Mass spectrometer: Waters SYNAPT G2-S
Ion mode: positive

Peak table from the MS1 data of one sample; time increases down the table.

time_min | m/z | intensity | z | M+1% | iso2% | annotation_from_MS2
6.48 | 182.1905 | 1.3e3 | - | - | - |
6.48 | 241.9976 | 1.2e3 | - | - | - |
6.62 | 382.1782 | 1.4e4 | 1 | 23 | - |
6.62 | 338.1887 | 7.8e3 | 1 | 28 | - |
6.62 | 645.3312 | 2.8e3 | 1 | 24 | - |
6.62 | 420.1327 | 2.5e3 | - | - | - |
6.62 | 185.0978 | 2.3e3 | - | - | - |
6.62 | 625.3614 | 2.2e3 | - | - | - |
6.62 | 806.5659 | 1.2e3 | 1 | 54 | - |
6.62 | 132.1023 | 1.1e3 | - | - | - |
6.70 | 158.1177 | 9.6e4 | 1 | 8 | - |
6.70 | 188.0706 | 6.0e3 | 1 | 14 | - | C11H10NO2+
6.70 | 146.0602 | 4.2e3 | - | - | - |
6.70 | 144.0811 | 1.5e3 | - | - | - |
6.70 | 801.2373 | 1.1e3 | - | - | - |
6.76 | 273.1197 | 1.8e3 | - | - | - |
6.76 | 224.1282 | 1.2e3 | - | - | - |
6.76 | 323.1957 | 9.9e2 | - | - | - |
6.76 | 226.1439 | 9.7e2 | - | - | - |
6.81 | 255.0904 | 2.6e3 | - | - | - |
6.81 | 252.1702 | 1.2e3 | - | - | - |
6.81 | 256.0949 | 1.1e3 | - | - | - |
6.89 | 244.0791 | 4.4e3 | - | - | - |
6.89 | 260.0520 | 2.8e3 | - | - | - |
6.89 | 138.0555 | 2.3e3 | - | - | - |
6.89 | 230.0702 | 1.8e3 | - | - | - |
6.89 | 276.1800 | 1.5e3 | - | - | - |
6.89 | 208.0134 | 9.5e2 | - | - | - |
6.95 | 112.8961 | 1.1e3 | - | - | - |
7.03 | 144.1022 | 1.2e4 | 1 | 7 | - |
7.09 | 104.1075 | 9.5e4 | 1 | 6 | 1 |
7.17 | 156.0423 | 1.6e4 | - | - | - |
7.17 | 140.0685 | 5.7e3 | - | - | - |
7.17 | 228.9523 | 2.6e3 | - | - | - |
7.17 | 158.0407 | 1.5e3 | - | - | - |
7.17 | 112.0525 | 1.5e3 | - | - | - |
7.17 | 218.1387 | 1.0e3 | - | - | - |
7.22 | 152.0572 | 3.6e3 | - | - | - | C5H6N5O+
7.22 | 153.0408 | 2.1e3 | - | - | - |
7.28 | 118.0866 | 2.4e5 | 1 | 6 | 1 |
